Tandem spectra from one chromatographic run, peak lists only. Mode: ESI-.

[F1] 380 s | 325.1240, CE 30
# m/e|relative abundance
109.039|5
127.051|22
128.037|8
145.062|100

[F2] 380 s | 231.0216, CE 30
# m/e|relative abundance
61.988|100
100.040|8
100.934|9
102.057|98
128.034|29
146.044|51
146.063|10

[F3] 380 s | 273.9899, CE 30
# m/e|relative abundance
168.031|100
203.017|15

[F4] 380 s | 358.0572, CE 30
# m/e|relative abundance
145.057|73
168.026|98
273.990|100

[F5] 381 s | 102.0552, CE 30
# m/e|relative abundance
41.999|100
61.990|81

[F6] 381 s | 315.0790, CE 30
# m/e|relative abundance
102.056|13
117.021|5
128.037|23
134.972|6
135.030|7
146.045|100
168.027|29
168.036|4
186.030|9
255.225|18
255.238|5

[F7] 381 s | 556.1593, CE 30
# m/e|relative abundance
140.012|3
214.045|100
455.919|2

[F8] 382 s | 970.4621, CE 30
# m/e|relative abundance
141.021|2
848.005|16
926.092|8
952.454|33
970.461|100

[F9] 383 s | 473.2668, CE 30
# m/e|relative abundance
59.012|2
61.992|1
101.025|4
113.034|10
119.038|3
125.026|2
131.045|73
145.112|2
161.052|2
186.123|3
202.114|3
221.066|2
263.075|2
273.164|2
327.168|3
342.248|11
443.264|25
455.251|13
473.271|100

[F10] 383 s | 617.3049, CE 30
# m/e|relative abundance
554.992|5
617.300|100

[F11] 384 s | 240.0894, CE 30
# m/e|relative abundance
59.015|100
60.018|21
61.989|7
87.009|10

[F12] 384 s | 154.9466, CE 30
# m/e|relative abundance
59.014|100
76.971|5
136.937|3

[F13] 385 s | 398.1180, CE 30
# m/e|relative abundance
61.989|100
241.073|94

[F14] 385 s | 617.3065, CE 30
# m/e|relative abundance
141.018|1
155.080|2
617.306|100

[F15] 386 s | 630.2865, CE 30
# m/e|relative abundance
141.019|14
385.184|8
527.255|100
557.250|9
557.282|5
598.218|5
612.261|10
630.285|6

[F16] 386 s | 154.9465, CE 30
# m/e|relative abundance
59.015|100
76.968|9
136.938|22

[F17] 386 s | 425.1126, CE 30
# m/e|relative abundance
61.989|100
243.045|83

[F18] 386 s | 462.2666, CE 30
# m/e|relative abundance
61.989|100

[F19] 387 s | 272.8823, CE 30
# m/e|relative abundance
116.929|100
167.044|11
188.943|9
236.864|21

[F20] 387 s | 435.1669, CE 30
# m/e|relative abundance
59.016|14
61.988|7
74.024|52
96.015|9
118.055|41
154.018|46
179.045|100
214.082|55
270.941|15
273.002|62
299.074|16
299.097|32
399.269|19
399.282|75

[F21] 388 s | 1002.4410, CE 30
# m/e|relative abundance
887.874|2
909.922|1
940.451|1
942.018|3
980.860|2
984.432|3
1002.444|100

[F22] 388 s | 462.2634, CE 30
# m/e|relative abundance
61.989|100

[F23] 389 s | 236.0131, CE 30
# m/e|relative abundance
61.989|100
154.015|3

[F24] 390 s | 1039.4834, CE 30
# m/e|relative abundance
141.016|100

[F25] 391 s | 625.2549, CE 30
# m/e|relative abundance
581.228|22
625.256|100

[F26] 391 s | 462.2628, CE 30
# m/e|relative abundance
61.988|100
379.868|6
381.259|6

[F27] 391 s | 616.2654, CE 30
# m/e|relative abundance
141.020|3
572.239|23
584.207|19
598.263|12
616.270|100

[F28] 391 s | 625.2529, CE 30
# m/e|relative abundance
141.018|1
157.060|1
581.227|17
625.253|100

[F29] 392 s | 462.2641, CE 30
# m/e|relative abundance
61.989|100

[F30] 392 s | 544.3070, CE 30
# m/e|relative abundance
59.014|3
141.018|10
187.079|6
241.070|20
514.291|88
544.301|100

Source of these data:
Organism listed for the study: Galaxea fascicularis, Clavularia inflata
Instrument: ABI Sciex 6600 TripleTOF
Treatment: control (27 °C)
Method: HILIC, negative mode
Time: 72 h
Material: whole coral holobiont
Title: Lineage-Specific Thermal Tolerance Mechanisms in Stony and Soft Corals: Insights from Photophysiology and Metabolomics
